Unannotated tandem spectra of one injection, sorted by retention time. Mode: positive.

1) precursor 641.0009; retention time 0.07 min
<mz_values>455.9925 602.0209</mz_values>
<intensity_values>222 999</intensity_values>

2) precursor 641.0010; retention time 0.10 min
<mz_values>316.9031 582.0214 602.0267 603.0397</mz_values>
<intensity_values>195 265 999 218</intensity_values>

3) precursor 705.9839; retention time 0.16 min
<mz_values>226.9510 582.0217 602.0195 644.0118 645.0131 685.9684 705.9830</mz_values>
<intensity_values>65 48 235 999 130 85 463</intensity_values>

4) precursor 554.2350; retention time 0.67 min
<mz_values>120.0794 166.0861 178.0863 246.1139 264.1235 265.1258 282.1308 292.1194 293.1229 310.1283 311.1328 328.1407 329.1444</mz_values>
<intensity_values>35 118 69 33 156 32 34 356 38 999 152 132 35</intensity_values>

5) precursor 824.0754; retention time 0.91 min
<mz_values>135.0013 201.0743 203.0522 204.0595 365.1046 622.0299 644.0110 645.0156</mz_values>
<intensity_values>43 31 999 59 104 48 663 107</intensity_values>

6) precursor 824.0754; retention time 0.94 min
<mz_values>202.0426 203.0522 204.0578 365.1067 622.0225 644.0104 645.0055</mz_values>
<intensity_values>52 999 92 55 44 517 101</intensity_values>

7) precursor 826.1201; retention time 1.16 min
<mz_values>146.0579 188.0704 189.0760 203.0526 203.1410 205.0968 249.0631 540.0139 622.0280 623.0347 644.0101</mz_values>
<intensity_values>37 360 54 119 33 126 32 30 999 127 64</intensity_values>

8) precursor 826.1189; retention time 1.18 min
<mz_values>146.0603 188.0705 189.0744 203.0527 203.1397 205.0981 622.0287 623.0266 644.0058</mz_values>
<intensity_values>32 289 39 50 37 124 999 123 38</intensity_values>

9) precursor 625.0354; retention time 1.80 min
<mz_values>477.9903 540.0061 558.0170 622.0288 623.0321</mz_values>
<intensity_values>45 119 40 999 167</intensity_values>

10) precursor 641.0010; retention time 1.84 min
<mz_values>135.0025 348.0076 393.9747 602.0232</mz_values>
<intensity_values>393 223 270 999</intensity_values>

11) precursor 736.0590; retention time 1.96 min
<mz_values>115.0341 130.9990 149.0098 167.0231 622.0239 644.0089 645.0185</mz_values>
<intensity_values>78 76 89 54 302 999 214</intensity_values>

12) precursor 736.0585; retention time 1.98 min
<mz_values>114.0654 130.9987 149.0151 377.0195 622.0314 644.0106 645.0139</mz_values>
<intensity_values>57 54 65 64 111 999 180</intensity_values>

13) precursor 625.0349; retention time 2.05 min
<mz_values>477.9890 540.0062 558.0164 622.0290 623.0316</mz_values>
<intensity_values>41 105 37 999 177</intensity_values>

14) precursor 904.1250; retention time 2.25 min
<mz_values>135.0010 281.1000 283.1049 622.0303 644.0103 645.0175</mz_values>
<intensity_values>49 116 494 66 999 128</intensity_values>

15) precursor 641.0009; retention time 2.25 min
<mz_values>602.0255</mz_values>
<intensity_values>999</intensity_values>

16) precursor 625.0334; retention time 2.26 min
<mz_values>477.9898 540.0065 558.0164 622.0290 623.0312</mz_values>
<intensity_values>42 113 37 999 170</intensity_values>

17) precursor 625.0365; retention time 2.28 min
<mz_values>477.9897 540.0062 558.0166 622.0287 623.0312</mz_values>
<intensity_values>40 108 35 999 167</intensity_values>

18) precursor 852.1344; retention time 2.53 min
<mz_values>158.0964 159.0988 188.0695 214.0856 231.1130 232.1146 622.0267 623.0312</mz_values>
<intensity_values>283 37 78 185 999 159 430 58</intensity_values>

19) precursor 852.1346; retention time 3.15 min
<mz_values>135.0038 158.0965 159.0996 188.0705 214.0854 215.0896 231.1127 232.1163 622.0280 623.0318</mz_values>
<intensity_values>37 374 38 146 291 55 999 222 565 113</intensity_values>

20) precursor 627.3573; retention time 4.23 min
<mz_values>395.9755 415.9825 477.9919 540.0105 541.0086 542.0111 560.0231 623.0311 624.0359 625.0365 627.3571</mz_values>
<intensity_values>21 19 26 26 25 73 31 21 575 162 999</intensity_values>

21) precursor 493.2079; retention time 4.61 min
<mz_values>131.0489 137.0466 138.0616 163.0757 263.0818 493.2074</mz_values>
<intensity_values>77 999 75 156 34 142</intensity_values>

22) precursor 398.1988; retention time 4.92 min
<mz_values>115.9593 131.0018 133.9712 137.0596 138.0634 149.0084 274.9270</mz_values>
<intensity_values>107 41 49 999 95 34 53</intensity_values>

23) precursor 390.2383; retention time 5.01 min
<mz_values>114.0656 115.0678 137.0601 390.2363</mz_values>
<intensity_values>999 65 249 270</intensity_values>

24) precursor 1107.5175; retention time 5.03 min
<mz_values>135.0029 363.0900 765.4175 767.4136 1107.5179</mz_values>
<intensity_values>111 183 45 94 999</intensity_values>

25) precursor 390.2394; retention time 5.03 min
<mz_values>114.0660 137.0595 307.9903 390.2394</mz_values>
<intensity_values>999 464 55 198</intensity_values>

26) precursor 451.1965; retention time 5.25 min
<mz_values>177.1519 298.1826 299.1862 312.1968 313.2046 451.1961</mz_values>
<intensity_values>464 840 629 720 999 344</intensity_values>

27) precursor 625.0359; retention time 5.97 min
<mz_values>477.9892 540.0062 558.0165 622.0286 623.0316</mz_values>
<intensity_values>43 119 36 999 179</intensity_values>

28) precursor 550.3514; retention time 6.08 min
<mz_values>256.0980 296.1650 338.2180 352.2243 366.2444 395.2872 408.2918 409.2914 433.2251 532.3427 533.3452 534.3413 550.3544</mz_values>
<intensity_values>48 38 28 46 41 31 32 28 33 887 483 58 999</intensity_values>

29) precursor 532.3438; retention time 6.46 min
<mz_values>135.0009 244.2052 325.2012 338.2127 366.2401 532.3442</mz_values>
<intensity_values>25 28 25 109 57 999</intensity_values>

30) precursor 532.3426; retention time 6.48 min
<mz_values>245.2105 258.2226 324.1977 338.2118 339.2151 366.2396 532.3419</mz_values>
<intensity_values>12 11 30 251 38 22 999</intensity_values>

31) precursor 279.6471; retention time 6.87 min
<mz_values>86.0973 104.1068 112.9917 118.9195 124.9999 131.0009 136.9308 137.0595 162.9472 180.9574 184.0730 192.9562 198.9675 210.9679</mz_values>
<intensity_values>159 543 356 162 347 173 374 747 390 219 999 164 185 151</intensity_values>

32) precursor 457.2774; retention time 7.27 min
<mz_values>212.9391 457.2767</mz_values>
<intensity_values>32 999</intensity_values>

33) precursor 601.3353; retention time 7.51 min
<mz_values>155.0094 184.0732 185.0801 267.2751 341.3061 342.3106</mz_values>
<intensity_values>196 362 34 35 999 254</intensity_values>

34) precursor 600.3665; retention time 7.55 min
<mz_values>98.9844 125.0008 135.0042 155.0110 184.0735 185.0701 267.2720 319.2243 341.3064 342.3063 364.1536 485.2199 597.3593</mz_values>
<intensity_values>74 68 45 136 999 61 65 61 524 108 45 50 48</intensity_values>

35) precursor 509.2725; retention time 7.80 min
<mz_values>93.0690 95.0854 133.0993 167.9793 173.0019 337.2725 338.2803 359.2502 377.2710 449.2407 450.2489 507.2630 507.3310 509.2719</mz_values>
<intensity_values>21 41 22 45 64 252 81 22 39 77 19 25 50 999</intensity_values>

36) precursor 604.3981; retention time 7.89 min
<mz_values>135.0015 184.0746 604.3973</mz_values>
<intensity_values>55 253 999</intensity_values>

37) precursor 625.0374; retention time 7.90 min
<mz_values>477.9905 540.0063 558.0164 622.0287 623.0316</mz_values>
<intensity_values>42 114 36 999 173</intensity_values>

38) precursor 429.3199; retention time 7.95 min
<mz_values>85.0276 90.9756 311.2960 426.2968 426.3527 427.3623 429.3194</mz_values>
<intensity_values>34 47 179 25 27 42 999</intensity_values>

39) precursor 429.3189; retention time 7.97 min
<mz_values>85.0278 90.9777 311.2940 426.2975 426.3571 427.3552 429.3180</mz_values>
<intensity_values>70 44 177 30 42 33 999</intensity_values>

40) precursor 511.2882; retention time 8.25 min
<mz_values>195.0996 339.2910 453.2175 454.2167 509.2785 511.2876</mz_values>
<intensity_values>40 177 81 41 999 639</intensity_values>

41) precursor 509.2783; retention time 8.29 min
<mz_values>104.1075 184.0756 507.3341 509.2807</mz_values>
<intensity_values>87 51 73 999</intensity_values>

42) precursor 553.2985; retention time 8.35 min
<mz_values>104.1086 109.1023 123.0405 123.1147 184.0718 215.0153 339.2858 340.2924 550.6285 551.6335 553.2933</mz_values>
<intensity_values>55 65 52 63 98 108 183 59 999 507 85</intensity_values>

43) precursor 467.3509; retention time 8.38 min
<mz_values>85.0284 95.0867 123.1137 134.9982 144.1013 181.0907 225.0412 287.2690 300.0625 301.0596 305.2815 407.3157 408.3182 467.3495</mz_values>
<intensity_values>222 37 28 24 38 18 40 18 47 46 30 181 33 999</intensity_values>

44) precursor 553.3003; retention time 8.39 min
<mz_values>81.0711 95.0859 143.0345 149.1337 171.0281 263.2365 337.2726 339.2915 401.2674 433.2578 550.6281 551.3450 551.6331 553.2961</mz_values>
<intensity_values>57 62 43 58 81 102 84 48 44 94 999 44 564 95</intensity_values>

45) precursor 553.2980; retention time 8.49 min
<mz_values>135.1178 215.0152 216.0136 289.0533 298.3479 339.2906 340.2919 465.2969 507.2910 511.2926 550.6300 551.3052 551.6309 553.2971</mz_values>
<intensity_values>23 80 23 60 27 347 48 22 34 33 383 19 188 999</intensity_values>

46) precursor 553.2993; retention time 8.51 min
<mz_values>123.1150 135.1150 215.0156 298.3451 339.2899 340.2922 341.2943 511.3039 550.6284 551.2735 551.3337 551.4214 551.6344 553.2975</mz_values>
<intensity_values>29 34 132 66 313 83 37 31 750 46 48 31 306 999</intensity_values>

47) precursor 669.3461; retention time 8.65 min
<mz_values>289.0544 311.2914 331.0636 332.0675 339.2888 379.2824 381.2981 427.2270 553.2999 609.3339 666.4255 667.3967 669.3452</mz_values>
<intensity_values>251 88 284 54 189 131 92 40 153 49 42 45 999</intensity_values>

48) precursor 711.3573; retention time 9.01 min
<mz_values>123.0400 215.0193 257.0257 331.0637 332.0728 339.2950 373.0729 381.3005 382.3024 553.3020 554.3002 595.3153 596.3147 711.3551</mz_values>
<intensity_values>68 58 57 779 185 133 201 287 77 116 56 119 62 999</intensity_values>

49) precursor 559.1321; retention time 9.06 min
<mz_values>375.0807 559.1318</mz_values>
<intensity_values>40 999</intensity_values>

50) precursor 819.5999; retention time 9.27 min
<mz_values>137.0611 184.0736 185.0751 226.9518 346.7891 421.2929 422.2939 423.2921 637.4769</mz_values>
<intensity_values>57 552 62 74 55 999 172 57 55</intensity_values>

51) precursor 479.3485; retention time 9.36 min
<mz_values>137.0588 184.8855 247.1390 349.1612 477.3517 479.3494</mz_values>
<intensity_values>95 42 26 32 30 999</intensity_values>

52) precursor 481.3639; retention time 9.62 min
<mz_values>184.8908 237.1061 295.1570 479.3466 481.3664</mz_values>
<intensity_values>148 94 62 256 999</intensity_values>

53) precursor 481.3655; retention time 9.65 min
<mz_values>209.0788 235.0941 479.3456 481.3644</mz_values>
<intensity_values>58 65 241 999</intensity_values>

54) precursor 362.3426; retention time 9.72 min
<mz_values>67.0539 81.0327 83.0862 91.0547 93.0718 109.0993 121.0998 123.1160 135.1187 155.1271 184.8897 190.1620 306.2774 362.3425</mz_values>
<intensity_values>48 66 54 44 45 49 54 50 59 42 113 41 52 999</intensity_values>

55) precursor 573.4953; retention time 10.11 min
<mz_values>123.0401 135.0036 244.8419 267.1217 571.2773 571.4104 571.4640 573.4947</mz_values>
<intensity_values>63 44 43 49 55 83 79 999</intensity_values>

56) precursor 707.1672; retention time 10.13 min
<mz_values>184.0721 207.0342 225.0631 281.0514 283.0511 299.0608 301.0569 355.0707 356.0755 357.0658 359.0317 431.0890 705.4609 707.1688</mz_values>
<intensity_values>13 13 12 16 12 28 15 44 16 58 16 18 13 999</intensity_values>

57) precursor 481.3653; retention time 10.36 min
<mz_values>123.0416 184.8912 193.0856 209.0744 210.0801 235.1266 237.1081 253.1062 479.2161 481.3672</mz_values>
<intensity_values>58 103 50 49 48 49 55 50 46 999</intensity_values>

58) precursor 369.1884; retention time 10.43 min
<mz_values>80.9476 121.0624 184.8871 237.1085 295.1536 367.2017</mz_values>
<intensity_values>517 464 999 770 523 453</intensity_values>

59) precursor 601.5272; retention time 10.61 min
<mz_values>137.0600 153.0509 181.0805 197.0761 209.0806 223.1081 267.1204 271.1117 543.4752 558.0215 599.4570 599.5108 601.5262</mz_values>
<intensity_values>63 67 78 101 56 68 141 55 58 58 77 88 999</intensity_values>

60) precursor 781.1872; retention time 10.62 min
<mz_values>73.0469 184.0738 223.0631 285.0114 299.0616 341.0206 355.0699 356.0715 357.0670 360.0253 371.1031 373.0945 431.0826 781.1876</mz_values>
<intensity_values>38 522 56 34 62 32 106 43 123 30 29 29 31 999</intensity_values>

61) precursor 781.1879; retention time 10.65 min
<mz_values>146.9815 184.0736 209.0777 299.0626 300.0609 355.0718 356.0758 357.0744 361.0266 599.4966 781.1870</mz_values>
<intensity_values>47 999 46 53 31 32 50 49 43 43 630</intensity_values>

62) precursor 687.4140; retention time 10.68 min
<mz_values>123.0423 137.0556 179.1052 195.0971 209.0818 329.1596 377.2169 628.5267 685.3344 685.4336 687.4166</mz_values>
<intensity_values>52 50 56 53 44 44 47 52 47 345 999</intensity_values>

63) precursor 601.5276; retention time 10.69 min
<mz_values>123.0417 210.0841 323.1410 343.1764 557.5172 599.4532 599.4993 601.5262</mz_values>
<intensity_values>67 53 38 41 52 52 59 999</intensity_values>

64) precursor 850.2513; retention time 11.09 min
<mz_values>223.0629 281.0505 285.0092 299.0616 300.0622 341.0179 355.0696 356.0698 359.0290 371.0990 372.1041 429.0908 430.0921 445.1165</mz_values>
<intensity_values>136 136 132 201 79 119 999 323 234 350 101 206 80 139</intensity_values>

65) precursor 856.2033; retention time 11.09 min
<mz_values>225.0568 285.0107 299.0672 355.0693 356.0722 357.0676 358.0691 359.0308 361.0185 362.0293 371.1068 372.1041 431.0913 856.2094</mz_values>
<intensity_values>60 49 95 266 188 199 51 56 70 62 50 55 51 999</intensity_values>

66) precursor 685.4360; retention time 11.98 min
<mz_values>685.4357</mz_values>
<intensity_values>999</intensity_values>

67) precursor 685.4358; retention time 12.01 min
<mz_values>685.4356</mz_values>
<intensity_values>999</intensity_values>

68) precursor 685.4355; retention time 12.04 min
<mz_values>685.4351 685.5482</mz_values>
<intensity_values>999 5</intensity_values>

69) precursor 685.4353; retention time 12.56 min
<mz_values>123.0413 132.9865 181.0835 193.0852 197.0830 205.0484 207.1002 237.1106 253.1068 253.1461 267.1247 295.1516 683.4285 685.4362</mz_values>
<intensity_values>32 36 44 35 34 41 34 32 38 32 36 32 84 999</intensity_values>

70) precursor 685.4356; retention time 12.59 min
<mz_values>123.0428 179.1017 181.0840 197.0774 221.1169 259.0945 329.1633 427.2229 683.3497 683.4313 683.6333 685.4351</mz_values>
<intensity_values>44 35 28 39 43 28 41 35 32 58 57 999</intensity_values>

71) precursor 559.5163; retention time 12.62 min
<mz_values>123.0419 175.0321 181.0807 195.1009 197.0786 223.0953 231.0586 237.1094 309.1323 311.1493 557.4028 557.4402 557.4866 559.5159</mz_values>
<intensity_values>63 43 43 47 41 37 44 76 48 53 43 91 45 999</intensity_values>

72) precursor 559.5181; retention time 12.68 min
<mz_values>158.9630 179.0685 181.0821 195.1032 197.0789 223.0958 237.1102 255.1215 271.1151 293.1285 557.3018 557.4302 557.4847 559.5176</mz_values>
<intensity_values>47 70 56 45 106 56 59 70 47 47 62 63 93 999</intensity_values>

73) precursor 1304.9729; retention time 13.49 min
<mz_values>622.0244 683.9532 685.9396 701.9616 702.9615 703.9606 704.9646 711.9559 713.9618 1304.9668</mz_values>
<intensity_values>88 309 70 999 136 444 54 218 134 186</intensity_values>

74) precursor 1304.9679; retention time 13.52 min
<mz_values>226.9507 622.0300 681.9382 683.9438 684.9540 685.9489 701.9629 702.9682 703.9615 704.9645 711.9586 712.9524 713.9478 1304.9819</mz_values>
<intensity_values>39 54 50 168 42 73 999 164 553 45 209 46 76 217</intensity_values>

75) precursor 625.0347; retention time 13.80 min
<mz_values>477.9894 540.0060 558.0171 622.0287 623.0317</mz_values>
<intensity_values>41 110 35 999 176</intensity_values>

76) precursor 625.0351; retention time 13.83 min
<mz_values>477.9892 540.0065 558.0167 622.0284 623.0312</mz_values>
<intensity_values>44 120 35 999 178</intensity_values>

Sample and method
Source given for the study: food metagenome
Instrument: maXis
Study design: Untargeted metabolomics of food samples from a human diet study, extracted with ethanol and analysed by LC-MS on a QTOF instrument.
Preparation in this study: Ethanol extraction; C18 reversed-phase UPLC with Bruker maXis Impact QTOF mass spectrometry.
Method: C18 RP-UPLC, Bruker maXis Impact QTOF
Material: food
Extract: ethanol
Dataset: ONR - Human Diet - QTOF
Tags: food
Accession: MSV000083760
